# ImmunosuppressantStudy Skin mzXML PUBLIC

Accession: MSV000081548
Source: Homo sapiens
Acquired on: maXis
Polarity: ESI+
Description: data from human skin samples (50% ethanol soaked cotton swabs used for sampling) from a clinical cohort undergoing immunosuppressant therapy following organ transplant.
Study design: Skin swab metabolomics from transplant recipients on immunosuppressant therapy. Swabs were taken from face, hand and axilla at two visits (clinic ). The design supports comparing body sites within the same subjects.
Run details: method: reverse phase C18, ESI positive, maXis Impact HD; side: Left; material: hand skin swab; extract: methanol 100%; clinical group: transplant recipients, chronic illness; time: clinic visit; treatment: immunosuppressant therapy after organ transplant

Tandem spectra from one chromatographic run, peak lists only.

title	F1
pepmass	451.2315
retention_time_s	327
# 质荷比 | 相对强度
109.0643 | 43
121.0173 | 46
121.1006 | 45
123.0788 | 68
147.1135 | 47
149.1009 | 41
158.9887 | 45
173.1359 | 71
223.1352 | 46
311.1920 | 42
313.1682 | 51
371.2775 | 1000
372.2770 | 209
373.2789 | 120
391.2418 | 42
$$$$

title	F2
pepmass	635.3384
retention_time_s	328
# 质荷比 | 相对强度
149.0960 | 56
157.0886 | 46
171.0616 | 45
171.1007 | 44
181.0889 | 44
188.1345 | 50
189.1134 | 88
212.1410 | 46
213.1138 | 46
217.1241 | 46
221.1112 | 55
227.0656 | 51
227.1263 | 145
249.1104 | 395
265.1417 | 60
293.2036 | 59
324.2111 | 48
333.1938 | 46
336.1521 | 44
337.1935 | 85
351.1706 | 56
397.1568 | 51
401.2532 | 45
409.2208 | 155
410.2278 | 49
447.2372 | 189
448.2411 | 112
472.2165 | 44
475.2267 | 180
476.2369 | 45
489.3282 | 54
569.3036 | 45
579.3592 | 70
633.3198 | 68
633.3565 | 130
635.3403 | 1000
$$$$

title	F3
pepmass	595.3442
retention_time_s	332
# 质荷比 | 相对强度
93.0667 | 145
99.0464 | 100
117.0695 | 127
123.1119 | 90
124.0809 | 90
152.1068 | 92
163.1138 | 137
167.1068 | 98
173.1165 | 90
197.0756 | 92
209.1152 | 121
217.1474 | 103
227.1280 | 229
235.0812 | 92
237.0517 | 108
253.1684 | 106
260.1296 | 92
275.1161 | 92
313.1763 | 98
385.2108 | 111
387.2419 | 121
394.1817 | 95
402.2208 | 108
405.2218 | 132
407.2372 | 229
408.2359 | 103
410.2141 | 100
417.0730 | 98
419.1945 | 140
421.1907 | 98
435.2343 | 269
436.2436 | 95
477.2625 | 103
527.3513 | 95
593.3364 | 277
595.3472 | 1000
$$$$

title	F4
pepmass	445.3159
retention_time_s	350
# 质荷比 | 相对强度
89.0590 | 94
93.0532 | 84
95.0424 | 89
109.0622 | 89
123.0788 | 86
133.0802 | 86
142.9376 | 172
147.1184 | 78
149.0595 | 89
151.1088 | 86
159.1121 | 94
175.1305 | 107
178.1637 | 94
183.1100 | 84
193.1238 | 68
195.1200 | 76
196.0679 | 70
218.0817 | 81
223.1604 | 97
253.1190 | 102
254.1930 | 84
255.1433 | 81
286.1864 | 78
333.1690 | 68
343.2247 | 78
372.3092 | 91
375.3008 | 86
419.1906 | 91
442.5438 | 97
443.1606 | 52
443.2048 | 632
443.3150 | 81
445.3141 | 1000
$$$$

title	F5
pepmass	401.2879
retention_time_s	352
# 质荷比 | 相对强度
81.0769 | 101
99.0849 | 53
133.0651 | 65
135.0227 | 84
141.0920 | 82
151.0983 | 147
183.0801 | 75
191.1428 | 72
245.0716 | 48
261.1875 | 75
277.0731 | 77
287.1632 | 70
296.2943 | 255
297.2999 | 101
386.3452 | 84
401.2853 | 1000
$$$$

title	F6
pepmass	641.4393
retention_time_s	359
# 质荷比 | 相对强度
85.0918 | 77
95.0860 | 100
109.0663 | 89
137.1302 | 112
139.1072 | 59
145.0507 | 64
148.0836 | 74
163.1104 | 95
167.1033 | 60
209.1120 | 62
211.1153 | 75
227.1249 | 107
227.2009 | 386
228.1328 | 84
229.1589 | 64
237.1497 | 62
243.1582 | 70
260.1520 | 65
261.2323 | 67
319.1640 | 70
344.2176 | 67
421.7384 | 60
436.3330 | 149
455.2772 | 62
467.2807 | 92
496.3216 | 80
498.4312 | 60
559.2931 | 64
561.2904 | 82
561.3974 | 1000
562.3113 | 99
562.4000 | 360
563.4014 | 135
587.3478 | 60
623.4309 | 99
639.3851 | 92
$$$$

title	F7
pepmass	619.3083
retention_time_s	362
# 质荷比 | 相对强度
121.0742 | 22
123.0676 | 21
125.0946 | 21
127.1145 | 20
133.0651 | 19
144.0785 | 23
163.1104 | 21
171.1020 | 23
175.0776 | 22
183.1081 | 20
188.1452 | 20
205.1239 | 19
223.1602 | 21
227.1263 | 30
269.9379 | 22
321.2383 | 20
331.9551 | 26
349.2298 | 26
353.9506 | 24
373.9656 | 21
393.9716 | 33
398.2127 | 23
415.9709 | 40
447.2479 | 23
455.9880 | 26
457.9872 | 20
475.9059 | 30
477.9909 | 108
495.9888 | 20
499.3585 | 54
500.3613 | 42
539.3544 | 23
540.0038 | 167
558.0141 | 52
617.3620 | 28
619.3093 | 1000
$$$$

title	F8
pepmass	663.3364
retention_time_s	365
# 质荷比 | 相对强度
107.0874 | 24
109.0645 | 34
109.1048 | 25
123.0810 | 31
130.0639 | 23
133.0822 | 34
141.0936 | 21
149.0523 | 23
168.1079 | 25
169.1215 | 27
171.0955 | 26
184.0756 | 23
190.1173 | 44
191.1099 | 26
227.0836 | 21
227.1282 | 34
233.1252 | 23
239.0860 | 25
245.1382 | 47
267.1235 | 23
295.1735 | 28
309.2128 | 41
351.2094 | 33
365.1344 | 23
367.1654 | 23
367.2049 | 23
391.2143 | 24
411.3383 | 24
437.2395 | 23
543.3848 | 79
544.3896 | 44
562.4039 | 22
563.4040 | 35
660.4425 | 23
661.3887 | 41
663.3354 | 1000
$$$$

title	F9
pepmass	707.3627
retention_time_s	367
# 质荷比 | 相对强度
109.0664 | 23
123.1141 | 32
131.0696 | 33
133.0833 | 59
137.0931 | 22
137.1390 | 23
149.1349 | 23
159.1017 | 23
179.1092 | 33
184.0709 | 31
189.1107 | 23
193.1552 | 25
223.1188 | 23
231.1214 | 25
245.1375 | 31
295.1358 | 23
339.2370 | 29
340.2097 | 30
345.2342 | 24
357.1973 | 25
371.1597 | 26
371.2610 | 24
383.1810 | 31
419.2070 | 23
457.3407 | 27
508.2878 | 25
587.4171 | 94
605.4302 | 37
606.4247 | 31
607.4298 | 39
661.4069 | 28
704.3640 | 25
704.4279 | 33
705.3848 | 33
705.4291 | 58
707.3618 | 1000
$$$$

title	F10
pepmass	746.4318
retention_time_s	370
# 质荷比 | 相对强度
87.0447 | 40
121.0985 | 44
125.0943 | 45
133.0867 | 55
184.0699 | 48
227.1294 | 71
255.2326 | 59
649.4484 | 1000
650.4562 | 361
651.4540 | 103
$$$$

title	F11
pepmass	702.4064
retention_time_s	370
# 质荷比 | 相对强度
93.0691 | 58
133.0873 | 74
189.1090 | 62
513.3110 | 52
605.4233 | 1000
606.4254 | 266
607.4311 | 107
702.4121 | 50
$$$$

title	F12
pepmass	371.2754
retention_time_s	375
# 质荷比 | 相对强度
93.0705 | 43
268.2623 | 117
283.2625 | 1000
284.2659 | 237
371.2757 | 365
$$$$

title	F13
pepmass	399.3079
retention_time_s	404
# 质荷比 | 相对强度
48.0288 | 8
83.0868 | 8
95.0885 | 10
109.1017 | 16
121.0994 | 8
123.1175 | 8
142.9404 | 9
147.1135 | 9
149.1332 | 8
217.1974 | 8
221.1035 | 8
240.0999 | 8
274.7542 | 8
295.2247 | 8
296.2944 | 62
297.2947 | 26
309.2335 | 11
309.2777 | 187
310.2172 | 12
310.2802 | 57
311.2816 | 18
327.0848 | 13
351.1504 | 8
397.2886 | 11
399.3070 | 1000
$$$$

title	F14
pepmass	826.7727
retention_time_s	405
# 质荷比 | 相对强度
89.0584 | 132
97.0605 | 67
102.0716 | 87
115.0743 | 96
117.0908 | 128
124.0839 | 83
131.0879 | 67
133.0864 | 211
133.1135 | 73
159.0968 | 69
167.1100 | 69
177.1132 | 209
184.0717 | 289
193.1243 | 104
213.1101 | 79
227.1407 | 87
239.1457 | 75
243.1554 | 69
257.0364 | 75
265.1489 | 132
283.1733 | 120
283.2617 | 1000
284.2693 | 187
289.1758 | 69
301.1672 | 73
311.2933 | 140
312.2997 | 118
463.2541 | 71
521.9738 | 85
523.2714 | 75
533.3827 | 69
621.7177 | 69
791.3990 | 75
823.4012 | 100
823.4480 | 244
824.4556 | 140
$$$$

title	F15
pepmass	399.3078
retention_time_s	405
# 质荷比 | 相对强度
81.0681 | 19
95.0833 | 24
107.0853 | 19
296.2950 | 143
297.2981 | 26
309.2787 | 321
310.2809 | 108
311.2915 | 42
327.0825 | 51
399.3074 | 1000
$$$$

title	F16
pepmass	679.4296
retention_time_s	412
# 质荷比 | 相对强度
89.0584 | 102
125.0952 | 49
133.0871 | 236
134.0871 | 52
144.0794 | 42
149.1363 | 55
155.1029 | 46
158.0935 | 44
169.1007 | 61
173.1016 | 54
173.1307 | 59
177.1133 | 147
189.1684 | 44
201.1619 | 49
221.1375 | 49
227.1276 | 71
229.1559 | 52
243.1230 | 79
245.1382 | 50
262.1700 | 56
283.1753 | 93
283.2631 | 1000
284.2630 | 176
285.2705 | 46
311.2943 | 208
312.2947 | 59
317.2175 | 49
333.1823 | 68
393.2148 | 67
435.3229 | 184
437.3287 | 42
453.3528 | 42
493.3271 | 56
603.4450 | 71
677.4690 | 132
679.4376 | 79
$$$$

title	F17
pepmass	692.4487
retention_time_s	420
# 质荷比 | 相对强度
89.0612 | 78
95.0850 | 48
133.0846 | 179
134.0917 | 45
137.1325 | 69
177.1145 | 115
184.0735 | 99
189.0916 | 58
221.1378 | 93
239.1507 | 58
239.2322 | 53
243.1694 | 55
254.1390 | 43
261.2228 | 58
283.1775 | 68
283.2623 | 1000
284.2656 | 169
285.2690 | 41
311.2932 | 226
312.2970 | 50
377.2136 | 71
397.2180 | 57
403.3439 | 41
419.2203 | 46
479.2370 | 58
481.2573 | 45
507.3671 | 44
632.4194 | 41
689.5375 | 45
$$$$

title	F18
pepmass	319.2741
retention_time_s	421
# 质荷比 | 相对强度
80.0491 | 33
93.0590 | 19
108.0443 | 303
109.0504 | 37
120.0466 | 27
123.0548 | 63
123.1362 | 22
124.0386 | 161
124.0625 | 21
125.0386 | 21
135.0567 | 22
136.0985 | 21
191.1151 | 16
317.2507 | 14
319.2735 | 1000
$$$$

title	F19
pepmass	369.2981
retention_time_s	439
# 质荷比 | 相对强度
95.0465 | 29
148.0403 | 42
151.9892 | 50
179.1088 | 45
184.0760 | 52
220.1721 | 46
267.1596 | 42
268.2651 | 124
278.0323 | 40
283.2645 | 38
311.3095 | 40
312.2911 | 46
324.3245 | 377
325.3239 | 60
367.1709 | 40
367.3732 | 42
369.2974 | 1000
$$$$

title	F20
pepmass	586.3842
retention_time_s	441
# 质荷比 | 相对强度
89.0597 | 564
102.0665 | 161
131.0691 | 153
133.0861 | 1000
134.0897 | 128
144.0769 | 249
166.0892 | 147
177.1121 | 673
188.1031 | 141
221.1368 | 233
239.1497 | 232
283.1735 | 252
289.1586 | 208
309.1877 | 126
333.1874 | 385
375.2000 | 165
377.2142 | 513
419.2238 | 157
421.2367 | 189
443.2995 | 132
457.3112 | 131
463.2479 | 125
471.3273 | 129
569.3101 | 218
$$$$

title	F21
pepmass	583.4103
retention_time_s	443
# 质荷比 | 相对强度
80.0527 | 85
87.0429 | 177
89.0598 | 513
131.0660 | 95
133.0858 | 1000
134.0900 | 87
144.0755 | 130
177.1115 | 546
188.1024 | 127
221.1367 | 111
283.1757 | 171
287.1418 | 106
289.1609 | 171
309.1927 | 91
331.1750 | 110
333.1873 | 281
349.1805 | 137
375.1970 | 107
377.2145 | 376
391.1962 | 117
393.2049 | 116
422.2433 | 150
437.2354 | 95
443.2953 | 108
481.2601 | 101
529.3636 | 111
551.3018 | 85
559.0143 | 130
567.2952 | 119
569.3127 | 166
$$$$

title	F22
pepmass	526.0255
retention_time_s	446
# 质荷比 | 相对强度
89.0602 | 406
102.0675 | 159
133.0855 | 1000
144.0771 | 133
177.1122 | 835
178.1153 | 117
188.1042 | 142
221.1388 | 216
239.1498 | 115
283.1751 | 125
289.1607 | 224
333.1869 | 502
375.1991 | 114
377.2140 | 399
393.2101 | 117
419.2263 | 156
421.2411 | 268
437.2335 | 108
481.2600 | 166
485.3466 | 110
501.3367 | 112
$$$$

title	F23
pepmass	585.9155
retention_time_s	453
# 质荷比 | 相对强度
89.0598 | 114
133.0858 | 148
177.1118 | 104
584.3813 | 1000
$$$$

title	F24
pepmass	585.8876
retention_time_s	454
# 质荷比 | 相对强度
584.3813 | 1000
585.8857 | 62
$$$$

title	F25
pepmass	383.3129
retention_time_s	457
# 质荷比 | 相对强度
95.0503 | 76
99.0840 | 83
146.0481 | 76
217.1889 | 76
241.1909 | 91
297.2852 | 108
330.7342 | 141
383.3119 | 1000
$$$$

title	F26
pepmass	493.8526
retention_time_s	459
# 质荷比 | 相对强度
87.0430 | 82
89.0593 | 552
117.0899 | 94
133.0856 | 1000
134.0893 | 109
177.1111 | 633
221.1389 | 153
239.1485 | 94
283.1754 | 133
333.1880 | 294
334.1896 | 81
375.1954 | 131
377.2141 | 331
378.2157 | 77
419.2258 | 109
421.2412 | 160
427.3047 | 85
429.2814 | 73
437.2343 | 85
443.2958 | 76
463.2507 | 123
471.3244 | 96
481.2613 | 401
482.2681 | 109
$$$$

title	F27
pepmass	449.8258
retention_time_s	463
# 质荷比 | 相对强度
88.0471 | 344
89.0600 | 1000
90.0616 | 364
110.8668 | 323
129.0891 | 364
131.0309 | 344
133.0836 | 505
133.1066 | 465
163.1411 | 364
165.1158 | 384
168.1078 | 364
177.1160 | 333
187.1139 | 333
193.0888 | 333
198.1188 | 323
210.1300 | 394
278.1416 | 364
289.1606 | 485
331.1628 | 374
333.1884 | 384
347.1689 | 455
377.2105 | 556
413.2829 | 344
419.2284 | 586
422.2450 | 344
437.2310 | 959
438.2419 | 485
443.2945 | 344
$$$$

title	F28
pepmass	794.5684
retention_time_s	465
# 质荷比 | 相对强度
793.5650 | 1000
794.5688 | 399
$$$$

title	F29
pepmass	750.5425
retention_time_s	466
# 质荷比 | 相对强度
749.5394 | 1000
749.6643 | 8
750.5425 | 449
$$$$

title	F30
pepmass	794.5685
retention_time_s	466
# 质荷比 | 相对强度
81.0681 | 61
89.0562 | 58
97.0999 | 52
117.0946 | 52
133.0841 | 77
135.1119 | 52
146.0529 | 49
171.1114 | 52
177.1141 | 58
179.1168 | 48
189.1262 | 48
209.1242 | 49
213.1054 | 64
219.1126 | 48
223.1024 | 64
227.1240 | 51
251.1609 | 72
263.1322 | 59
267.1271 | 68
283.2645 | 71
303.1302 | 52
305.1585 | 49
311.2900 | 56
321.2744 | 66
323.1490 | 75
333.1798 | 48
379.2391 | 51
385.1978 | 49
391.2109 | 53
411.3591 | 58
449.3215 | 56
463.2932 | 49
495.3618 | 78
791.5717 | 56
792.5411 | 74
794.5663 | 1000
$$$$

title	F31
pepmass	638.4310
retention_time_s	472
# 质荷比 | 相对强度
87.0427 | 198
89.0600 | 487
102.0670 | 141
117.0903 | 162
133.0852 | 1000
134.0887 | 93
144.0771 | 152
166.0902 | 136
175.0975 | 111
177.1120 | 883
188.1024 | 95
199.0926 | 166
210.1154 | 117
221.1366 | 241
239.1484 | 122
265.1652 | 157
283.1735 | 171
289.1623 | 102
327.1989 | 92
333.1863 | 271
375.1982 | 156
377.2120 | 273
393.2085 | 108
419.2249 | 184
421.2390 | 247
465.2657 | 106
471.3294 | 104
499.3547 | 138
513.3835 | 101
515.3552 | 90
613.3370 | 161
$$$$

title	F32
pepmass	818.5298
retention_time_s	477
# 质荷比 | 相对强度
89.0596 | 10
133.0856 | 29
144.0767 | 15
166.0893 | 13
177.1117 | 21
188.1029 | 17
210.1156 | 7
221.1374 | 11
254.1401 | 6
283.1760 | 5
333.1876 | 7
377.2138 | 11
421.2402 | 9
816.0507 | 14
816.5503 | 18
818.5289 | 1000
$$$$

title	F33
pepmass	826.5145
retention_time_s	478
# 质荷比 | 相对强度
121.1018 | 42
124.0883 | 44
125.1375 | 45
133.0852 | 165
175.1146 | 50
177.1142 | 139
201.1463 | 51
208.1571 | 63
227.1234 | 50
227.2066 | 46
259.1028 | 46
267.2201 | 42
283.2650 | 45
307.2034 | 50
311.2952 | 215
413.2629 | 45
423.3064 | 1000
424.3112 | 339
425.3167 | 110
627.4606 | 46
641.4554 | 54
644.1617 | 44
658.3864 | 44
752.4847 | 57
752.9877 | 52
765.5182 | 73
773.9857 | 51
774.4915 | 44
796.5131 | 500
797.0190 | 137
797.5200 | 183
797.9943 | 67
823.5056 | 50
823.5591 | 76
824.0436 | 46
826.5116 | 259
$$$$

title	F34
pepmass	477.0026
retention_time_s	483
# 质荷比 | 相对强度
89.0603 | 758
107.0730 | 219
133.0851 | 1000
177.1091 | 494
287.1445 | 281
333.1877 | 522
357.2301 | 219
377.2112 | 601
378.2192 | 292
391.1928 | 214
450.2354 | 259
$$$$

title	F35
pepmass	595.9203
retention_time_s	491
# 质荷比 | 相对强度
87.0486 | 146
89.0584 | 467
102.0655 | 161
117.0885 | 179
119.0753 | 146
133.0856 | 1000
135.1067 | 150
147.1158 | 182
163.0697 | 241
177.1126 | 602
178.1101 | 234
221.1395 | 288
257.2180 | 157
283.1717 | 292
289.1628 | 157
333.1841 | 161
377.2130 | 204
409.3421 | 142
411.3419 | 150
421.2398 | 146
457.3105 | 142
483.3578 | 157
485.3462 | 139
502.3469 | 150
525.2923 | 150
526.2939 | 164
569.3226 | 241
571.3301 | 142
593.4061 | 197
$$$$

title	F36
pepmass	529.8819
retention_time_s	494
# 质荷比 | 相对强度
89.0582 | 518
90.0623 | 182
97.0998 | 166
133.0856 | 1000
134.0898 | 147
175.0922 | 142
177.1122 | 584
221.1379 | 303
253.2892 | 145
259.1159 | 131
283.1716 | 231
289.1617 | 131
303.1449 | 193
309.1879 | 161
333.1899 | 273
341.3018 | 123
377.2126 | 241
378.2108 | 134
385.3754 | 142
419.2255 | 204
421.2435 | 343
422.2462 | 204
429.3100 | 134
455.3319 | 137
463.2543 | 206
481.2577 | 121
525.2903 | 710
$$$$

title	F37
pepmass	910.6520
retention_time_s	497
# 质荷比 | 相对强度
133.0889 | 14
134.0893 | 11
177.1139 | 15
320.2577 | 49
906.6964 | 12
910.6514 | 1000
$$$$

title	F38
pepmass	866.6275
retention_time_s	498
# 质荷比 | 相对强度
133.0857 | 11
320.2551 | 12
477.3555 | 23
862.6763 | 17
863.6743 | 10
866.6273 | 1000
$$$$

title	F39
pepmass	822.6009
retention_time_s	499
# 质荷比 | 相对强度
133.0867 | 12
822.6013 | 1000
$$$$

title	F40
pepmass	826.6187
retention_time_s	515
# 质荷比 | 相对强度
99.0426 | 103
109.0269 | 88
125.0952 | 90
139.0768 | 139
157.1186 | 88
163.1062 | 150
183.0990 | 106
199.1679 | 124
208.1370 | 116
227.1284 | 119
227.1999 | 1000
228.2067 | 289
233.1495 | 90
239.2377 | 101
241.1565 | 90
255.2324 | 183
267.1169 | 93
283.2633 | 214
289.1757 | 93
350.1846 | 88
355.2374 | 101
397.2185 | 111
413.2700 | 139
433.1183 | 90
483.3713 | 108
517.3584 | 147
657.4467 | 124
744.9859 | 119
782.4883 | 106
811.5505 | 111
822.6039 | 188
823.5463 | 95
823.6000 | 93
824.5543 | 167
824.5723 | 124
824.8200 | 90
$$$$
